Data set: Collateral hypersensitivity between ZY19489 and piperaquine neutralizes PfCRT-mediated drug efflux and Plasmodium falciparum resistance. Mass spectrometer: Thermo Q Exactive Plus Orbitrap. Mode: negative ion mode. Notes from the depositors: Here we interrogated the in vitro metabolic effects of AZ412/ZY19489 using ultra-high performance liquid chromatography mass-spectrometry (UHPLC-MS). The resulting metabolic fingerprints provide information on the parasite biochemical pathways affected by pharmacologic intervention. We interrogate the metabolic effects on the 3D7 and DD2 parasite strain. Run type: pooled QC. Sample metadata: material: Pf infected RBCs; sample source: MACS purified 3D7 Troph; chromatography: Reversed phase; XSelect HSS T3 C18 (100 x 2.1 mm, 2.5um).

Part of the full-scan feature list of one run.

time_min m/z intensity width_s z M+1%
7.51 310.203 1.2e5 4 1 21
7.51 142.972 1.1e5 8 - -
7.51 144.968 6.5e4 6 - -
7.51 174.114 6.2e4 10 - -
7.51 129.015 5.9e4 8 - -
7.51 177.022 5.3e4 10 - -
7.52 175.042 2.2e5 8 - -
7.52 289.214 1.9e5 5 - -
7.52 155.012 1.7e5 9 - -
7.52 154.015 1.2e5 9 - -
7.52 135.027 9.7e4 8 - -
7.52 345.277 8.9e4 8 1 18
7.52 107.013 8.7e4 8 - -
7.52 101.005 8.3e4 9 - -
7.52 121.012 8.1e4 10 - -
7.52 108.012 6.5e4 8 - -
7.52 159.011 5.5e4 10 - -
7.52 174.046 5.4e4 8 - -
7.53 134.048 2.3e5 81 - -
7.53 176.038 1.9e5 8 - -
7.53 150.024 1.0e5 8 - -
7.53 173.027 8.1e4 9 - -
7.54 175.098 5.5e4 15 - -
7.55 219.088 1.1e5 11 - -
7.55 101.025 8.9e4 122 - -
7.55 142.979 5.3e4 7 - -
7.56 177.041 1.4e5 3 - -
7.56 151.020 1.3e5 8 - -
7.56 164.957 1.1e5 10 - -
7.56 197.023 6.6e4 9 - -
7.57 178.973 3.9e5 14 - -
7.57 112.986 5.7e4 13 - -
7.58 155.002 3.3e5 14 - -
7.58 127.002 1.7e5 6 - -
7.58 105.020 9.1e4 23 - -
7.58 223.021 8.2e4 6 - -
7.58 196.026 6.0e4 9 - -
7.58 228.197 5.7e4 12 - -
7.59 105.017 1.0e5 8 - -
7.60 177.041 2.0e5 6 - -
7.60 429.059 1.4e5 6 1 11
7.60 272.090 9.8e4 6 - -
7.61 116.973 1.0e5 5 - -
7.64 154.929 2.7e5 8 - -
7.64 156.926 8.4e4 8 - -
7.65 134.944 2.4e5 13 - -
7.65 135.895 8.1e4 14 - -
7.66 136.892 2.1e5 14 - -
7.67 201.802 1.3e5 14 - -
7.67 193.816 6.1e4 14 - -
7.67 234.803 5.8e4 12 - -
7.67 236.800 5.4e4 12 - -
7.69 216.093 8.9e4 20 - -
7.69 418.231 6.2e4 12 - -
7.71 204.092 2.7e5 12 1 9
7.71 362.168 9.4e4 11 1 14
7.72 420.228 8.3e4 12 - -
7.73 387.011 6.7e4 6 - -
7.75 229.012 1.9e5 6 1 6
7.75 144.036 1.8e5 12 - -
7.75 146.033 1.3e5 12 - -
7.75 253.102 1.3e5 12 1 9
7.76 260.155 1.5e5 8 1 15
7.76 117.020 1.1e5 7 - -
7.76 218.090 5.7e4 16 - -
7.76 366.162 5.6e4 12 - -
7.77 92.928 1.6e5 23 - -
7.77 116.036 9.0e4 37 - -
7.79 272.156 1.2e5 26 1 13
7.79 144.870 7.4e4 9 - -
7.79 146.867 7.2e4 8 - -
7.80 255.099 1.3e5 12 1 9
7.81 364.165 1.1e5 11 - -
7.81 233.078 6.9e4 4 - -
7.83 157.026 4.7e5 4 1 5
7.83 113.036 9.2e4 4 - -
7.84 94.925 1.1e5 20 - -
7.85 125.001 1.3e5 6 - -
7.86 134.031 2.9e5 6 1 10
7.86 183.026 6.4e4 5 - -
7.87 179.034 4.8e5 7 - -
7.87 186.046 4.3e5 4 - -
7.87 119.035 3.5e5 10 - -
7.87 178.038 2.5e5 7 - -
7.87 179.056 2.4e5 4 1 7
7.87 114.025 2.4e5 6 - -
7.87 181.030 2.0e5 6 - -
7.87 190.053 1.7e5 6 - -
7.87 180.034 1.1e5 6 - -
7.87 149.043 7.8e4 6 - -
7.87 191.037 5.7e4 8 - -
7.87 204.034 5.4e4 7 - -
7.88 133.032 5.2e5 6 1 4
7.88 132.035 1.2e5 6 - -
7.88 189.058 1.1e5 6 - -
7.88 202.039 1.0e5 7 - -
7.88 161.024 7.9e4 6 - -
7.88 205.031 7.7e4 6 - -
7.88 225.037 6.3e4 5 - -
7.89 171.028 4.8e5 7 1 8
7.89 146.983 4.1e5 6 1 4
7.89 177.039 7.8e4 6 - -
7.89 159.028 6.0e4 6 - -
7.91 157.012 1.2e5 7 - -
7.92 199.038 5.1e5 5 1 5
7.94 152.019 2.7e5 77 - -
7.95 164.012 1.5e5 4 - -
7.95 228.965 9.1e4 7 - -
7.95 209.059 7.0e4 43 - -
7.95 105.019 7.0e4 76 - -
7.95 268.984 6.6e4 6 - -
7.95 121.012 5.1e4 62 - -
7.96 126.020 8.4e4 6 - -
7.96 185.994 8.1e4 6 - -
7.96 210.039 6.6e4 5 - -
7.97 144.030 4.2e5 5 - -
7.97 264.138 1.2e5 24 - -
7.98 116.973 1.4e5 20 - -
8.01 194.096 6.7e4 50 - -
8.02 153.016 3.6e5 77 - -
8.05 154.015 7.9e4 40 - -
8.06 155.012 9.7e4 42 - -
8.10 133.051 9.7e4 7 - -
8.20 334.034 3.3e5 8 1 13
8.20 211.002 1.1e5 8 - -
8.25 130.944 8.2e4 84 - -
8.26 229.012 1.8e5 10 - -
8.26 325.116 8.2e4 10 - -
8.27 135.045 4.8e5 103 - -
8.27 178.973 8.5e4 52 - -
8.28 116.929 1.5e5 102 - -
8.28 150.024 9.1e4 74 - -
8.29 110.986 5.3e4 8 - -
8.32 175.098 5.5e4 76 - -
8.33 185.044 9.8e4 74 - -
8.35 158.083 7.8e4 124 - -
8.41 195.027 6.0e4 67 - -
8.42 119.016 5.4e4 75 - -
8.43 176.038 1.8e5 98 1 7
8.43 100.934 6.8e4 85 - -
8.43 159.011 6.1e4 99 - -
8.49 133.051 6.2e4 11 - -
8.50 223.021 1.9e5 94 - -
8.50 151.020 1.3e5 73 - -
8.50 196.026 7.5e4 72 - -
8.53 197.023 7.4e4 74 - -
8.57 203.083 5.2e5 7 1 11
8.60 150.056 8.6e4 78 - -
8.63 328.059 1.3e5 7 1 13
8.65 101.005 6.6e4 81 - -
8.66 194.031 5.9e4 68 - -
8.74 169.049 6.8e4 89 - -
8.75 142.020 1.6e5 97 - -
8.76 209.005 1.1e5 89 - -
8.77 155.002 4.0e5 98 - -
8.77 127.002 3.9e5 91 1 4
8.78 134.048 1.8e5 29 - -
8.79 175.042 1.7e5 84 - -
8.82 219.088 2.0e5 94 - -
8.83 151.023 1.4e5 81 - -
8.83 159.067 8.4e4 106 - -
8.83 165.039 6.8e4 74 - -
8.94 112.986 1.2e5 97 - -
8.94 179.015 5.6e4 68 - -
8.97 184.002 1.0e5 15 - -
8.99 177.022 8.0e4 95 - -
9.08 130.051 5.3e4 13 - -
9.11 147.047 6.8e4 70 - -
9.21 88.049 1.2e5 104 - -
9.30 143.992 3.2e5 8 - -
9.30 124.984 2.2e5 7 - -
9.30 134.048 1.5e5 6 - -
9.30 219.978 5.3e4 8 - -
9.30 161.914 5.2e4 8 - -
9.31 243.900 1.2e5 8 - -
9.35 322.045 8.7e4 15 - -
9.42 217.003 5.1e5 97 - -
9.43 100.041 9.5e4 75 - -
9.43 85.029 6.4e4 91 - -
9.45 280.177 1.3e5 181 - -
9.45 190.109 5.2e4 74 - -
9.46 105.017 2.3e5 11 - -
9.46 308.209 9.8e4 145 1 17
9.47 306.193 8.7e4 342 1 16
9.48 140.109 1.0e5 147 1 10
9.50 87.009 1.3e5 9 - -
9.50 204.125 1.2e5 138 - -
9.50 104.021 1.1e5 11 - -
9.50 133.032 7.8e4 10 - -
9.50 147.047 6.9e4 10 - -
9.50 262.167 5.6e4 305 - -
9.51 259.023 6.3e4 18 - -
9.57 217.004 3.8e5 5 - -
9.75 662.606 2.5e5 7 1 8
9.75 540.055 2.2e5 9 1 15
9.75 993.660 1.1e5 7 2 80
9.77 694.131 9.9e4 9 1 26
9.78 226.146 4.7e5 5 - -
9.78 255.234 4.6e5 5 - -
9.78 744.108 8.9e4 12 1 27
9.94 217.004 4.6e5 8 - -
9.95 226.146 4.9e5 9 - -
10.00 214.182 4.4e5 19 - -
10.01 168.991 6.1e4 17 - -
10.08 217.004 5.1e5 10 - -
10.11 214.182 5.3e5 7 - -
10.11 157.124 4.4e5 35 - -
10.15 322.188 9.7e4 246 - -
10.17 217.004 5.2e5 5 - -
10.30 217.004 5.4e5 7 - -
10.47 157.124 4.6e5 27 - -
10.47 145.051 3.1e5 7 1 8
10.71 157.124 4.5e5 81 - -
10.82 171.103 4.0e5 65 - -
10.87 276.200 5.5e4 70 - -
10.90 133.051 5.8e4 10 - -
10.97 202.988 1.7e5 145 1 7
11.02 323.030 4.4e5 8 1 10
11.22 299.007 8.1e4 136 - -
11.36 362.052 2.8e5 7 1 11
11.36 369.023 7.9e4 7 - -
11.40 217.004 5.4e5 4 - -
11.42 219.088 2.0e5 3 - -
11.42 147.067 5.3e4 12 - -
11.44 171.103 4.3e5 16 - -
11.58 217.004 4.7e5 3 - -
11.58 195.034 1.4e5 7 - -
11.59 165.039 5.7e4 7 - -
11.71 143.035 7.7e4 8 - -
11.76 171.067 1.3e5 8 1 9
11.81 158.026 9.6e4 3 - -
11.81 145.051 6.8e4 18 - -
11.82 339.041 8.7e4 10 - -
11.87 159.939 6.4e4 18 - -
11.88 160.936 2.4e5 22 - -
11.88 174.899 1.2e5 6 - -
11.88 172.901 1.2e5 6 - -
11.88 130.945 1.2e5 18 - -
11.89 204.943 6.7e4 20 - -
11.90 171.103 4.4e5 15 - -
11.91 157.087 4.9e5 23 - -
11.94 223.021 1.9e5 186 - -
11.94 305.024 6.2e4 15 - -
12.00 171.103 4.7e5 3 - -
12.00 153.016 1.4e5 118 - -
12.00 152.020 1.1e5 78 - -
12.00 116.036 8.8e4 54 - -
12.04 261.039 4.7e5 6 1 7
12.04 265.092 7.2e4 6 - -
12.05 218.104 1.0e5 31 1 11
12.06 122.025 5.2e4 6 - -
12.09 219.088 3.3e5 63 - -
12.10 259.023 5.8e4 7 - -
12.14 262.130 6.1e4 28 - -
12.17 157.087 4.9e5 14 - -
12.17 171.103 4.5e5 11 - -
12.17 232.120 2.2e5 162 - -
12.17 248.034 7.8e4 6 - -
12.26 199.023 7.1e4 7 - -
12.28 155.035 1.0e5 7 - -
12.31 151.040 1.1e5 7 1 9
12.43 483.186 5.2e4 7 1 24
12.44 150.024 8.7e4 127 - -
12.46 196.027 6.1e4 112 - -
12.46 235.119 5.3e4 172 - -
12.48 210.151 2.9e5 10 1 14
12.48 177.077 1.6e5 92 - -
12.50 197.023 6.7e4 107 - -
12.56 171.103 4.6e5 34 - -
12.56 141.056 2.8e5 41 1 9
12.58 246.172 2.0e5 245 - -
12.58 289.214 7.3e4 72 - -
12.60 344.282 1.1e5 8 1 20
12.63 251.052 6.2e4 35 - -
12.63 207.050 6.1e4 14 - -
12.63 290.198 5.4e4 19 - -
12.65 209.005 5.8e4 197 - -
12.69 115.004 6.1e4 12 - -
12.71 172.098 4.3e5 127 - -
12.71 284.991 6.1e4 22 - -
12.71 234.135 5.8e4 119 - -
12.71 327.039 5.2e4 22 - -
12.74 299.007 1.1e5 29 1 11
12.75 155.033 7.7e4 43 - -
12.76 200.166 1.1e5 50 - -
12.76 147.047 7.4e4 170 - -
12.77 202.988 2.9e5 29 - -
12.77 245.035 2.5e5 23 1 10
12.77 219.088 1.7e5 20 - -
12.77 178.019 6.1e4 59 - -
12.80 195.027 1.3e5 62 - -
12.80 247.058 1.0e5 7 1 10
12.87 151.020 1.2e5 120 - -
12.87 238.038 8.7e4 62 - -
12.87 131.014 5.5e4 123 - -
12.90 161.082 1.1e5 8 - -
12.90 173.046 9.5e4 7 - -
12.91 194.031 1.3e5 60 - -
12.91 275.089 1.2e5 7 1 11
12.94 138.056 3.7e5 6 1 8
12.94 131.035 3.4e5 8 1 7
12.94 182.046 7.6e4 6 - -
12.95 151.023 9.7e4 185 - -
12.95 261.074 5.6e4 21 - -
12.99 171.103 4.4e5 13 - -
13.01 218.032 1.7e5 58 - -
13.02 221.024 8.0e4 60 - -
13.02 179.015 7.6e4 129 - -
13.03 217.035 9.0e4 58 - -
13.04 263.035 1.1e5 51 - -
13.05 262.039 1.6e5 53 - -
13.05 219.028 1.4e5 59 - -
13.05 239.035 7.2e4 59 - -
13.06 171.103 4.5e5 22 - -
13.06 247.058 1.5e5 6 1 11
13.06 165.039 9.4e4 105 - -
13.10 273.005 5.4e4 7 - -
13.12 257.040 1.7e5 8 1 8
13.12 351.081 1.6e5 5 1 11
13.12 187.062 1.5e5 10 - -
13.12 373.063 1.0e5 5 1 9
13.12 203.035 5.2e4 30 - -
13.14 161.046 2.5e5 6 1 7
13.14 217.109 6.6e4 105 - -
13.16 220.027 9.6e4 83 - -
13.20 147.030 2.2e5 8 1 5
13.21 363.036 3.6e5 7 1 11
13.21 157.051 7.1e4 10 - -
13.23 262.130 6.8e4 26 - -
13.26 258.208 9.2e4 24 - -
13.26 147.067 7.3e4 21 - -
13.29 202.109 1.2e5 22 - -
13.29 411.128 7.1e4 6 - -
13.31 174.957 3.9e5 21 - -
13.32 159.011 3.3e5 8 1 4
13.32 203.018 1.8e5 8 - -
13.32 245.032 1.6e5 7 1 8
13.32 290.036 1.5e5 6 - -
13.32 291.032 1.4e5 6 - -
13.32 135.019 9.9e4 6 - -
13.32 158.015 8.5e4 8 - -
13.32 133.017 6.3e4 8 - -
13.32 215.018 6.1e4 6 - -
13.33 115.004 4.6e5 7 1 5
13.33 275.022 6.4e4 4 - -
13.33 223.024 5.1e4 6 - -
13.34 217.004 4.4e5 5 - -
13.35 202.022 8.7e4 8 - -
13.36 226.146 5.2e5 2 - -
13.36 174.957 4.3e5 3 - -
13.38 917.224 5.6e4 4 2 68
13.39 226.146 5.2e5 3 - -
13.39 305.070 4.7e5 8 2 21
13.39 633.129 3.9e5 8 1 23
13.40 260.044 1.1e5 7 - -
13.41 112.041 8.4e4 10 - -
13.42 218.065 9.6e4 9 - -
13.43 174.957 4.6e5 4 - -
13.45 145.051 3.7e5 6 1 6
13.48 554.125 1.1e5 6 1 18
13.49 117.056 2.1e5 26 1 6
13.50 171.103 4.5e5 128 - -
13.50 228.197 2.8e5 26 1 15
13.50 154.088 1.9e5 26 - -
13.50 338.068 1.9e5 6 1 10
13.50 131.035 1.3e5 8 - -
13.50 168.067 7.4e4 83 - -
13.51 171.067 9.4e4 10 - -
13.55 275.089 1.6e5 6 1 10
13.55 219.088 1.5e5 14 - -
13.55 165.039 9.4e4 21 - -
13.55 238.038 9.2e4 32 - -
13.55 354.063 6.9e4 6 - -
13.56 259.131 1.3e5 6 1 12
13.56 146.091 5.3e4 28 - -
13.57 245.079 5.9e4 6 - -
13.58 231.063 8.9e4 5 - -
13.58 188.057 7.2e4 6 - -
13.62 177.020 5.9e4 9 - -
13.63 112.986 2.2e5 10 - -
13.63 299.007 7.4e4 25 - -
13.64 245.035 9.0e4 26 - -
13.65 145.051 5.2e5 6 1 7
13.65 242.213 6.3e4 21 1 19
13.66 528.269 3.3e5 8 1 25
13.70 161.046 1.8e5 7 1 7
13.71 166.997 1.7e5 6 - -
13.72 259.025 9.5e4 6 - -
13.72 258.029 6.6e4 6 - -
13.72 376.137 6.1e4 6 - -
13.72 313.019 5.4e4 5 - -
13.73 190.055 5.8e4 6 - -
13.83 161.082 3.0e5 11 1 7
13.83 130.051 7.4e4 13 - -
13.84 261.042 1.5e5 13 - -
13.84 306.046 5.7e4 13 - -
13.85 262.039 2.4e5 14 - -
13.85 604.072 1.7e5 6 1 19
13.86 263.035 1.6e5 14 - -
13.86 131.014 5.8e4 33 - -
